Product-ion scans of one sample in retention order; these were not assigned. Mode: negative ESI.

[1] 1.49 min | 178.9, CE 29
| mz | Abundance % |
| :-: | :-: |
| 179.1 | 1 |
| 160.9 | 30 |
| 158.9 | 4 |
| 150.9 | 1 |
| 148.7 | 3 |
| 143.0 | 16 |
| 140.8 | 1 |
| 134.7 | 100 |
| 132.9 | 8 |
| 130.8 | 4 |
| 118.8 | 9 |
| 112.8 | 3 |
| 106.3 | 2 |
| 100.8 | 2 |
| 88.9 | 8 |
| 86.8 | 3 |

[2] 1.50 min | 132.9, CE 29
| mz | Abundance % |
| :-: | :-: |
| 133.0 | 100 |
| 114.9 | 1 |

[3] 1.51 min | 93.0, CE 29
| mz | Abundance % |
| :-: | :-: |
| 92.8 | 100 |
| 80.9 | 1 |
| 60.9 | 1 |

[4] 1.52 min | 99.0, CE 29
| mz | Abundance % |
| :-: | :-: |
| 71.9 | 1 |
| 54.8 | 100 |

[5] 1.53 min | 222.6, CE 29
| mz | Abundance % |
| :-: | :-: |
| 223.0 | 29 |
| 209.7 | 5 |
| 208.9 | 18 |
| 204.8 | 18 |
| 203.2 | 2 |
| 200.9 | 4 |
| 199.8 | 8 |
| 187.2 | 3 |
| 184.2 | 3 |
| 178.9 | 100 |
| 178.2 | 29 |
| 165.9 | 3 |
| 161.0 | 4 |
| 156.8 | 2 |
| 152.0 | 2 |
| 150.0 | 2 |
| 129.5 | 4 |
| 121.7 | 6 |

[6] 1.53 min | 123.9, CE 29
| mz | Abundance % |
| :-: | :-: |
| 123.9 | 10 |
| 105.9 | 1 |
| 105.0 | 4 |
| 103.8 | 1 |
| 91.8 | 1 |
| 79.8 | 51 |
| 79.2 | 26 |
| 61.6 | 100 |

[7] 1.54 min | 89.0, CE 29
| mz | Abundance % |
| :-: | :-: |
| 88.8 | 100 |
| 71.0 | 1 |

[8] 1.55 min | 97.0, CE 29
| mz | Abundance % |
| :-: | :-: |
| 96.7 | 100 |
| 52.7 | 2 |

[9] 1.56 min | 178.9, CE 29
| mz | Abundance % |
| :-: | :-: |
| 179.0 | 3 |
| 160.8 | 37 |
| 158.9 | 2 |
| 149.9 | 2 |
| 148.8 | 4 |
| 142.9 | 19 |
| 134.6 | 100 |
| 133.0 | 8 |
| 130.7 | 5 |
| 124.9 | 1 |
| 118.8 | 14 |
| 116.7 | 3 |
| 113.0 | 2 |
| 100.8 | 1 |
| 88.9 | 12 |
| 86.7 | 3 |
| 70.9 | 1 |

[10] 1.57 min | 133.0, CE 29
| mz | Abundance % |
| :-: | :-: |
| 132.9 | 100 |
| 114.9 | 1 |

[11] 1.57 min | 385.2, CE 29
| mz | Abundance % |
| :-: | :-: |
| 223.0 | 100 |

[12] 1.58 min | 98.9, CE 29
| mz | Abundance % |
| :-: | :-: |
| 98.7 | 100 |
| 54.7 | 4 |

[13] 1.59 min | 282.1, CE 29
| mz | Abundance % |
| :-: | :-: |
| 150.8 | 6 |
| 149.9 | 100 |
| 132.8 | 5 |

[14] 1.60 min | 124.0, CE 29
| mz | Abundance % |
| :-: | :-: |
| 123.8 | 18 |
| 105.9 | 1 |
| 104.8 | 5 |
| 103.9 | 2 |
| 92.9 | 1 |
| 91.8 | 1 |
| 79.5 | 78 |
| 78.1 | 2 |
| 61.6 | 100 |

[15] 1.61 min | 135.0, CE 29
| mz | Abundance % |
| :-: | :-: |
| 134.9 | 6 |
| 133.9 | 100 |

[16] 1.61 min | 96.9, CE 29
| mz | Abundance % |
| :-: | :-: |
| 96.7 | 100 |
| 52.8 | 3 |

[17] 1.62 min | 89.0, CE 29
| mz | Abundance % |
| :-: | :-: |
| 88.8 | 100 |
| 76.0 | 1 |
| 71.1 | 1 |

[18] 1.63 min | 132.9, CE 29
| mz | Abundance % |
| :-: | :-: |
| 133.0 | 100 |
| 114.9 | 1 |

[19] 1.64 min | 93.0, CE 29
| mz | Abundance % |
| :-: | :-: |
| 92.8 | 100 |
| 72.9 | 1 |
| 60.9 | 1 |
| 58.9 | 1 |

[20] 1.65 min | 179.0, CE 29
| mz | Abundance % |
| :-: | :-: |
| 179.2 | 1 |
| 160.9 | 45 |
| 159.0 | 2 |
| 148.9 | 3 |
| 142.9 | 20 |
| 141.0 | 2 |
| 135.8 | 1 |
| 134.7 | 100 |
| 132.9 | 9 |
| 132.1 | 1 |
| 130.7 | 8 |
| 124.9 | 2 |
| 118.8 | 13 |
| 116.8 | 2 |
| 113.0 | 4 |
| 100.8 | 3 |
| 88.8 | 14 |
| 86.8 | 3 |

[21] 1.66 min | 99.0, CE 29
| mz | Abundance % |
| :-: | :-: |
| 98.7 | 100 |
| 54.8 | 5 |

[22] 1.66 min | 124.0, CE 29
| mz | Abundance % |
| :-: | :-: |
| 123.8 | 12 |
| 104.9 | 5 |
| 103.9 | 2 |
| 79.6 | 74 |
| 61.8 | 100 |

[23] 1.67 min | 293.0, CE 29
| mz | Abundance % |
| :-: | :-: |
| 280.0 | 1 |
| 270.0 | 2 |
| 249.1 | 2 |
| 203.1 | 2 |
| 180.1 | 1 |
| 178.9 | 2 |
| 172.9 | 6 |
| 160.8 | 1 |
| 143.0 | 2 |
| 138.9 | 2 |
| 131.9 | 5 |
| 130.9 | 100 |
| 128.9 | 1 |
| 126.8 | 1 |
| 118.7 | 3 |
| 112.8 | 7 |
| 100.9 | 4 |
| 88.8 | 3 |

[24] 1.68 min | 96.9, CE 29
| mz | Abundance % |
| :-: | :-: |
| 96.7 | 100 |
| 52.7 | 3 |

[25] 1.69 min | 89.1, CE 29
| mz | Abundance % |
| :-: | :-: |
| 88.8 | 100 |
| 87.9 | 12 |

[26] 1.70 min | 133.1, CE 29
| mz | Abundance % |
| :-: | :-: |
| 132.9 | 100 |
| 114.9 | 1 |

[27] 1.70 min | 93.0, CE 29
| mz | Abundance % |
| :-: | :-: |
| 92.8 | 100 |
| 61.9 | 1 |

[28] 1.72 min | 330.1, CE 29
| mz | Abundance % |
| :-: | :-: |
| 313.2 | 4 |
| 312.2 | 100 |
| 300.3 | 1 |
| 150.0 | 1 |

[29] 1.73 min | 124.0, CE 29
| mz | Abundance % |
| :-: | :-: |
| 123.8 | 14 |
| 105.8 | 1 |
| 104.8 | 7 |
| 91.9 | 2 |
| 79.8 | 64 |
| 79.2 | 19 |
| 78.0 | 1 |
| 61.6 | 100 |
| 59.8 | 1 |

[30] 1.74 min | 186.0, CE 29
| mz | Abundance % |
| :-: | :-: |
| 169.0 | 14 |
| 168.1 | 29 |
| 166.9 | 52 |
| 166.1 | 31 |
| 154.9 | 10 |
| 149.0 | 7 |
| 148.0 | 23 |
| 147.1 | 28 |
| 146.0 | 7 |
| 141.9 | 100 |
| 140.9 | 23 |
| 124.9 | 30 |
| 124.0 | 20 |
| 122.9 | 10 |
| 122.1 | 8 |
| 92.9 | 11 |
| 91.9 | 13 |
| 90.8 | 12 |

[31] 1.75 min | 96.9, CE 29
| mz | Abundance % |
| :-: | :-: |
| 96.7 | 100 |
| 52.8 | 2 |

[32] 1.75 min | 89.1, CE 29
| mz | Abundance % |
| :-: | :-: |
| 88.7 | 100 |
| 75.9 | 1 |

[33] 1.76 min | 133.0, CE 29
| mz | Abundance % |
| :-: | :-: |
| 132.8 | 100 |
| 114.9 | 1 |

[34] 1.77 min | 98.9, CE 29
| mz | Abundance % |
| :-: | :-: |
| 98.7 | 100 |
| 54.8 | 5 |

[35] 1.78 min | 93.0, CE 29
| mz | Abundance % |
| :-: | :-: |
| 92.7 | 100 |
| 62.0 | 1 |

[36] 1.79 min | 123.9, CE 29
| mz | Abundance % |
| :-: | :-: |
| 123.9 | 12 |
| 104.9 | 4 |
| 103.8 | 2 |
| 92.7 | 2 |
| 79.6 | 73 |
| 78.5 | 2 |
| 61.8 | 100 |

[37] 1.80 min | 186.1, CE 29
| mz | Abundance % |
| :-: | :-: |
| 167.9 | 52 |
| 167.0 | 100 |
| 166.0 | 35 |
| 148.9 | 17 |
| 148.0 | 43 |
| 147.0 | 39 |
| 146.0 | 12 |
| 140.9 | 48 |
| 124.9 | 87 |
| 123.9 | 41 |
| 123.0 | 16 |
| 122.1 | 20 |
| 116.9 | 17 |
| 115.9 | 21 |
| 110.9 | 11 |
| 92.8 | 20 |
| 91.9 | 21 |
| 90.9 | 13 |

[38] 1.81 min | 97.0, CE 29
| mz | Abundance % |
| :-: | :-: |
| 96.6 | 100 |
| 52.8 | 2 |

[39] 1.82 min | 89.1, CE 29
| mz | Abundance % |
| :-: | :-: |
| 88.7 | 100 |
| 76.1 | 1 |
| 71.0 | 1 |

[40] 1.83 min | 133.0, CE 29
| mz | Abundance % |
| :-: | :-: |
| 132.9 | 100 |
| 114.9 | 1 |

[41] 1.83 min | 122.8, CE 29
| mz | Abundance % |
| :-: | :-: |
| 122.8 | 100 |
| 107.9 | 2 |
| 104.8 | 4 |
| 103.8 | 5 |
| 101.9 | 3 |
| 94.9 | 2 |
| 90.9 | 4 |
| 77.9 | 9 |
| 59.9 | 4 |
| 58.9 | 4 |

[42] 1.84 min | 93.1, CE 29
| mz | Abundance % |
| :-: | :-: |
| 92.8 | 100 |
| 60.9 | 1 |

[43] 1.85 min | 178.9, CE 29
| mz | Abundance % |
| :-: | :-: |
| 179.0 | 2 |
| 161.0 | 70 |
| 160.4 | 14 |
| 158.9 | 4 |
| 150.1 | 2 |
| 148.9 | 7 |
| 143.0 | 50 |
| 134.7 | 100 |
| 132.9 | 11 |
| 130.8 | 13 |
| 124.9 | 3 |
| 118.7 | 25 |
| 116.7 | 4 |
| 112.8 | 7 |
| 106.7 | 4 |
| 100.9 | 6 |
| 88.8 | 24 |
| 86.9 | 5 |

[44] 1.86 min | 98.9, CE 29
| mz | Abundance % |
| :-: | :-: |
| 98.7 | 100 |
| 54.7 | 3 |

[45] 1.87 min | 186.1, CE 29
| mz | Abundance % |
| :-: | :-: |
| 167.9 | 53 |
| 167.0 | 100 |
| 166.0 | 36 |
| 154.8 | 10 |
| 149.0 | 14 |
| 148.1 | 41 |
| 146.9 | 29 |
| 145.9 | 12 |
| 140.9 | 36 |
| 124.9 | 54 |
| 123.7 | 43 |
| 122.9 | 15 |
| 121.7 | 12 |
| 116.9 | 14 |
| 115.8 | 16 |
| 92.9 | 19 |
| 91.8 | 16 |
| 90.8 | 16 |

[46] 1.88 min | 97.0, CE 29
| mz | Abundance % |
| :-: | :-: |
| 96.7 | 100 |
| 52.7 | 2 |

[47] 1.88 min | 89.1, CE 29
| mz | Abundance % |
| :-: | :-: |
| 88.8 | 100 |
| 87.9 | 11 |

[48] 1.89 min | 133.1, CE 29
| mz | Abundance % |
| :-: | :-: |
| 132.9 | 100 |
| 115.0 | 1 |

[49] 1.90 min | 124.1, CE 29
| mz | Abundance % |
| :-: | :-: |
| 123.8 | 11 |
| 104.8 | 5 |
| 103.9 | 2 |
| 91.8 | 2 |
| 79.6 | 80 |
| 61.7 | 100 |

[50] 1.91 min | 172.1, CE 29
| mz | Abundance % |
| :-: | :-: |
| 172.0 | 87 |
| 155.1 | 2 |
| 153.9 | 100 |
| 153.1 | 70 |
| 72.9 | 3 |
| 71.8 | 2 |

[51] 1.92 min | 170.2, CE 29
| mz | Abundance % |
| :-: | :-: |
| 169.9 | 23 |
| 153.9 | 5 |
| 152.9 | 100 |
| 152.0 | 49 |
| 151.1 | 1 |
| 71.7 | 4 |

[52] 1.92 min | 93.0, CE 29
| mz | Abundance % |
| :-: | :-: |
| 92.7 | 100 |
| 73.9 | 1 |
| 71.9 | 1 |
| 61.9 | 1 |
| 60.9 | 1 |

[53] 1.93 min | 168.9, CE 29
| mz | Abundance % |
| :-: | :-: |
| 169.1 | 24 |
| 153.0 | 39 |
| 152.0 | 100 |
| 151.0 | 14 |
| 147.9 | 2 |
| 140.9 | 3 |
| 124.9 | 3 |
| 123.7 | 3 |
| 117.0 | 1 |
| 71.8 | 4 |

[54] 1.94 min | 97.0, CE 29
| mz | Abundance % |
| :-: | :-: |
| 96.7 | 100 |
| 66.9 | 1 |
| 52.7 | 3 |

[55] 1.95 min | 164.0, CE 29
| mz | Abundance % |
| :-: | :-: |
| 163.9 | 92 |
| 146.9 | 100 |
| 71.8 | 3 |

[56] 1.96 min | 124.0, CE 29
| mz | Abundance % |
| :-: | :-: |
| 123.8 | 15 |
| 106.0 | 1 |
| 104.9 | 6 |
| 103.9 | 2 |
| 92.0 | 2 |
| 79.6 | 79 |
| 78.1 | 1 |
| 61.7 | 100 |

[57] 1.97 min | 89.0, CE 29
| mz | Abundance % |
| :-: | :-: |
| 88.7 | 100 |
| 87.8 | 11 |

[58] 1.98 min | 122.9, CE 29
| mz | Abundance % |
| :-: | :-: |
| 122.8 | 100 |
| 104.9 | 5 |
| 103.7 | 4 |
| 101.9 | 1 |
| 93.9 | 6 |
| 89.9 | 1 |
| 88.9 | 1 |
| 77.8 | 10 |
| 59.8 | 4 |
| 58.7 | 5 |

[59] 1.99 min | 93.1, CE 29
| mz | Abundance % |
| :-: | :-: |
| 92.8 | 100 |
| 62.0 | 1 |
| 59.9 | 1 |

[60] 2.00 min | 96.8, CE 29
| mz | Abundance % |
| :-: | :-: |
| 96.7 | 100 |
| 52.7 | 3 |

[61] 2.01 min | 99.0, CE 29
| mz | Abundance % |
| :-: | :-: |
| 98.7 | 100 |
| 54.7 | 4 |

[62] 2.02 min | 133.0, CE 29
| mz | Abundance % |
| :-: | :-: |
| 132.8 | 100 |
| 114.8 | 1 |

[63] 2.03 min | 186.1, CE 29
| mz | Abundance % |
| :-: | :-: |
| 186.0 | 8 |
| 168.9 | 3 |
| 167.9 | 4 |
| 166.9 | 8 |
| 166.0 | 3 |
| 147.8 | 3 |
| 147.0 | 3 |
| 142.0 | 2 |
| 141.0 | 2 |
| 135.9 | 1 |
| 126.0 | 7 |
| 124.9 | 100 |
| 123.1 | 2 |
| 122.1 | 1 |
| 115.9 | 1 |
| 92.8 | 2 |
| 91.7 | 1 |
| 91.0 | 1 |

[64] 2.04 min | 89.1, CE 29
| mz | Abundance % |
| :-: | :-: |
| 88.7 | 100 |
| 88.0 | 18 |

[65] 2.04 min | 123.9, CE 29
| mz | Abundance % |
| :-: | :-: |
| 123.8 | 15 |
| 104.8 | 6 |
| 103.9 | 2 |
| 92.8 | 1 |
| 91.7 | 1 |
| 79.8 | 52 |
| 79.1 | 17 |
| 61.8 | 100 |

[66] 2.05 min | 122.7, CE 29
| mz | Abundance % |
| :-: | :-: |
| 122.8 | 100 |
| 107.9 | 1 |
| 105.0 | 4 |
| 103.9 | 2 |
| 102.0 | 3 |
| 91.0 | 2 |
| 77.7 | 4 |
| 59.8 | 8 |
| 58.6 | 3 |

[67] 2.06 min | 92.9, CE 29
| mz | Abundance % |
| :-: | :-: |
| 92.7 | 100 |
| 91.8 | 15 |

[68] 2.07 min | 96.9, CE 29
| mz | Abundance % |
| :-: | :-: |
| 96.7 | 100 |
| 52.7 | 2 |

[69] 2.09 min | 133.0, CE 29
| mz | Abundance % |
| :-: | :-: |
| 132.9 | 100 |
| 114.6 | 1 |

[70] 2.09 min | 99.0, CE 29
| mz | Abundance % |
| :-: | :-: |
| 98.7 | 100 |
| 54.6 | 5 |

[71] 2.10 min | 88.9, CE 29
| mz | Abundance % |
| :-: | :-: |
| 88.8 | 100 |
| 74.9 | 1 |

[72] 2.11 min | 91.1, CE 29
| mz | Abundance % |
| :-: | :-: |
| 90.8 | 100 |
| 88.9 | 1 |
| 76.9 | 1 |

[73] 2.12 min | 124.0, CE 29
| mz | Abundance % |
| :-: | :-: |
| 123.8 | 15 |
| 104.9 | 6 |
| 104.0 | 3 |
| 79.7 | 72 |
| 61.8 | 100 |
| 60.7 | 1 |

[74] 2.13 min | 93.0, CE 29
| mz | Abundance % |
| :-: | :-: |
| 92.7 | 100 |
| 61.0 | 1 |

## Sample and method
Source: Nicotiana tabacum
Strain: White Burley
Method: LC-MS negative ion mode, Thermo LTQ
Material: leaf
Project: M-CMV infected Nicotiana tabacum
Repository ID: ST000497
